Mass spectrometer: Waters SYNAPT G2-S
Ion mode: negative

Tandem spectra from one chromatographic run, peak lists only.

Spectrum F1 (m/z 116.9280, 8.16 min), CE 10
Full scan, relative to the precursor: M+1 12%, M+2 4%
99.924 40
99.931 13
101.925 29
116.930 100

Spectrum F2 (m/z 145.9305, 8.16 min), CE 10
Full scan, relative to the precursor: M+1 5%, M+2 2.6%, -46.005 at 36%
101.352 100

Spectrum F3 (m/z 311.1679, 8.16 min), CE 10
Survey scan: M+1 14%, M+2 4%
101.093 9
119.052 35
183.014 100
200.883 12
213.859 9
229.870 23
311.170 85

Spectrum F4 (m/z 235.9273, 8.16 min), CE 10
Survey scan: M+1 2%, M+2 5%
101.941 97
109.031 26
145.931 100
151.920 20

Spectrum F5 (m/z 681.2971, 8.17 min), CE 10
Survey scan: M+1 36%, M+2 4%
308.905 5
351.769 5
387.753 13
464.685 14
509.238 5
612.751 3
635.825 7
669.393 5
681.292 100

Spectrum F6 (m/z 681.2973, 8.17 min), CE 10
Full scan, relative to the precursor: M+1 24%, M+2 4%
51.057 34
112.012 36
123.925 31
125.018 44
159.843 54
159.904 67
167.820 62
183.886 57
208.860 77
258.711 34
278.914 43
409.232 35
410.208 53
413.131 38
444.188 57
454.479 48
475.190 61
477.965 36
495.587 44
509.225 48
509.243 61
534.316 36
557.387 35
623.608 30
638.843 96
649.302 31
658.507 38
681.290 100

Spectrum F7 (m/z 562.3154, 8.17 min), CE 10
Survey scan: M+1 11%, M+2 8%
272.994 18
277.223 100
278.215 39
339.075 8
387.766 7
388.981 8
429.779 14
444.298 8
447.960 8
502.292 41
503.294 51
504.297 25
562.318 90

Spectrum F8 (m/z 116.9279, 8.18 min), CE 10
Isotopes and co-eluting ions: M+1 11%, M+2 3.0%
99.928 100
116.927 27

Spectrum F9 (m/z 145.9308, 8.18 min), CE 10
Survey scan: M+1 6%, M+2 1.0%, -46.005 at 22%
102.973 27
137.026 100

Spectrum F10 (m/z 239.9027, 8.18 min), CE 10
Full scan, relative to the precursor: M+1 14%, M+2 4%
130.970 30
131.897 38
132.903 25
133.893 56
150.915 100
151.925 92
165.213 45
197.927 76

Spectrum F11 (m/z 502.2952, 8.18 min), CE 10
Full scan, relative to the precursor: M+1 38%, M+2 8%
66.055 24
233.858 30
277.213 100
277.224 65

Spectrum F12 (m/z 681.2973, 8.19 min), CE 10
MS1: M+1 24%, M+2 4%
71.027 5
101.062 5
174.953 17
318.328 8
345.049 19
360.137 6
414.016 5
548.715 11
551.234 19
553.240 9
613.570 6
681.288 71
681.300 100

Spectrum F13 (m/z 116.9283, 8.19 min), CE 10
54.013 10
62.009 19
73.886 16
96.856 12
100.927 34
108.049 16
109.021 30
116.927 100

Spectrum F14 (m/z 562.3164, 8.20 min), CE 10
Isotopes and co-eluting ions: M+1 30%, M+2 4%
277.217 100
278.228 66
388.731 29
413.804 33
501.427 18
502.295 23
520.094 22

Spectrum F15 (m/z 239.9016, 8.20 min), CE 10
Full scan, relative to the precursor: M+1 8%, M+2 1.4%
118.966 100
130.970 27
150.906 19
150.917 39
154.039 17
220.856 32

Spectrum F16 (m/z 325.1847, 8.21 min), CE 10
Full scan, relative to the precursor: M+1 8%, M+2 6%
100.933 27
146.938 15
174.954 24
183.014 27
185.883 23
186.012 18
197.027 29
240.805 51
252.870 47
261.852 46
325.183 100

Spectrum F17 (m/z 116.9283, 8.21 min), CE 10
99.925 5
116.930 100

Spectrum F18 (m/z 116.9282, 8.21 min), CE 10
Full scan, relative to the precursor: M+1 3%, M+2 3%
56.985 22
76.980 12
86.906 12
104.894 18
108.956 26
111.033 20
116.926 100

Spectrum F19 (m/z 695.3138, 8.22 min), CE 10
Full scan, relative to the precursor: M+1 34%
280.853 6
471.745 8
551.231 4
585.213 7
677.694 4
686.167 4
695.317 100

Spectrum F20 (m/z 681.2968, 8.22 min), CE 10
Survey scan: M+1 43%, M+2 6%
128.033 8
171.006 3
285.902 6
392.948 3
407.160 8
509.218 4
528.856 4
594.278 3
594.327 8
631.186 12
681.305 100

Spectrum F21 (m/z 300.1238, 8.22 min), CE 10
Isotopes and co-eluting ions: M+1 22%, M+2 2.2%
117.032 26
187.941 23
220.080 27
246.990 21
266.114 8
284.089 11
284.103 21
300.123 100

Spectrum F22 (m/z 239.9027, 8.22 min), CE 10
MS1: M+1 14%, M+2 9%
86.977 13
149.901 19
151.922 50
151.928 14
225.875 100

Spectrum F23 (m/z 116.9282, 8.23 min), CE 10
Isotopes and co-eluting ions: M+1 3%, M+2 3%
99.925 100
100.924 41
116.928 36
116.932 41

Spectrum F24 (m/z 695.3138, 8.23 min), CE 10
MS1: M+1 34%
140.950 22
167.035 17
209.024 28
509.225 80
567.192 26
601.019 38
608.308 22
676.677 28
695.312 100

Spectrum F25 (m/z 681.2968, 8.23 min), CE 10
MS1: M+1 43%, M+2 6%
407.159 29
432.749 18
509.223 21
522.804 19
551.244 13
593.279 48
619.018 15
663.606 19
681.293 39
681.306 100

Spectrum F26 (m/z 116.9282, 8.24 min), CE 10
65.018 8
97.068 38
99.926 100
106.049 8
116.927 43

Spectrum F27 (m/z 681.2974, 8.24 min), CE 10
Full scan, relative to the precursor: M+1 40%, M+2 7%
148.921 17
242.947 21
382.169 29
509.219 10
592.433 9
624.336 23
635.875 13
681.304 100

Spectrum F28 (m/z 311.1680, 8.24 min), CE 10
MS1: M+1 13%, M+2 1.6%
100.932 15
116.930 12
156.892 14
183.009 46
223.217 27
249.824 11
251.019 11
294.823 14
311.169 100

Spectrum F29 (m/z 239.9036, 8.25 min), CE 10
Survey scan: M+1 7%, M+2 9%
130.964 33
148.900 12
150.907 29
174.957 100
196.091 19

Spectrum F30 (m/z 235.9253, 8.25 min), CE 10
101.941 49
103.090 22
143.955 17
146.940 100
